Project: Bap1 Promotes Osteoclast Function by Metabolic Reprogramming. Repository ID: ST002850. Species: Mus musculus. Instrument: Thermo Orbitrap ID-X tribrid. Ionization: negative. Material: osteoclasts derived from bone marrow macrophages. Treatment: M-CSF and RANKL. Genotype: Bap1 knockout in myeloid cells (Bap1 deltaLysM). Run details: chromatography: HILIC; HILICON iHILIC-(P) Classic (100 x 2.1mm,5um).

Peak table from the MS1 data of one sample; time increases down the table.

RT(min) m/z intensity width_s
6.00 178.018 5.5e3 9
6.00 154.016 4.8e3 10
6.00 213.017 4.0e3 9
6.00 347.060 3.8e3 12
6.00 167.011 3.8e3 9
6.00 228.064 3.6e3 7
6.00 141.020 3.2e3 14
6.00 274.105 3.2e3 7
6.00 808.125 2.7e3 7
6.00 132.013 2.0e3 19
6.00 144.045 1.6e3 38
6.00 90.028 1.6e3 12
6.03 89.044 1.2e4 12
6.03 245.087 6.2e3 11
6.03 110.036 2.8e3 28
6.03 172.063 1.9e3 11
6.03 140.046 1.8e3 39
6.06 115.004 7.4e3 9
6.06 73.029 5.3e3 25
6.06 174.036 3.9e3 9
6.06 203.067 3.2e3 7
6.09 247.094 3.9e4 9
6.09 131.035 3.4e4 5
6.09 130.051 2.7e4 12
6.09 145.060 2.0e4 7
6.09 389.133 1.9e4 7
6.09 324.051 9.9e3 7
6.09 167.997 6.4e3 9
6.09 793.165 4.8e3 9
6.09 185.057 4.4e3 9
6.09 159.066 3.8e3 31
6.09 771.127 3.1e3 5
6.09 175.038 1.8e3 11
6.09 159.102 1.4e3 11
6.12 795.144 3.8e4 9
6.12 795.133 3.5e4 7
6.12 154.012 2.2e4 12
6.12 287.050 1.7e4 9
6.12 115.004 1.4e4 7
6.12 114.020 1.3e4 11
6.12 343.125 5.0e3 9
6.12 127.897 4.0e3 36
6.12 712.143 2.5e3 12
6.12 99.009 1.7e3 12
6.12 329.061 1.3e3 11
6.15 132.033 2.2e4 9
6.15 89.025 1.9e4 12
6.15 272.054 1.3e4 11
6.15 113.036 1.2e4 36
6.15 808.176 1.1e4 9
6.15 132.034 1.0e4 11
6.15 808.163 9.8e3 9
6.15 132.035 7.8e3 11
6.15 541.054 5.3e3 9
6.15 300.082 5.0e3 14
6.15 196.073 4.7e3 11
6.15 249.985 4.2e3 14
6.15 132.036 3.1e3 11
6.15 132.038 2.9e3 9
6.15 73.679 2.8e3 9
6.15 224.024 2.3e3 11
6.15 126.056 2.2e3 36
6.15 101.072 2.1e3 9
6.15 169.986 2.1e3 13
6.15 684.078 1.4e3 13
6.15 325.184 1.2e3 29
6.18 73.568 1.6e4 13
6.18 167.044 1.0e4 13
6.18 73.568 8.0e3 13
6.18 175.025 7.3e3 13
6.18 145.065 7.1e3 9
6.18 146.059 6.6e3 9
6.18 273.038 5.3e3 11
6.18 160.061 5.0e3 14
6.18 145.066 4.7e3 9
6.18 73.567 4.3e3 13
6.18 487.177 3.6e3 9
6.18 684.089 1.8e3 11
6.18 515.176 1.5e3 11
6.21 474.148 2.5e4 9
6.21 304.115 1.1e4 9
6.21 384.115 4.4e3 11
6.21 112.043 3.2e3 13
6.21 475.148 3.0e3 11
6.21 169.087 2.1e3 22
6.21 381.042 1.9e3 11
6.21 179.055 1.8e3 30
6.24 121.041 2.3e4 30
6.24 474.145 1.4e4 9
6.24 78.959 1.1e4 7
6.24 146.028 8.4e3 14
6.24 532.132 7.5e3 9
6.24 401.129 7.1e3 11
6.24 532.137 5.7e3 7
6.24 217.083 3.3e3 13
6.24 293.045 2.6e3 13
6.27 250.039 2.2e4 11
6.27 365.135 2.1e4 11
6.27 166.029 1.6e4 9
6.27 362.031 7.1e3 9
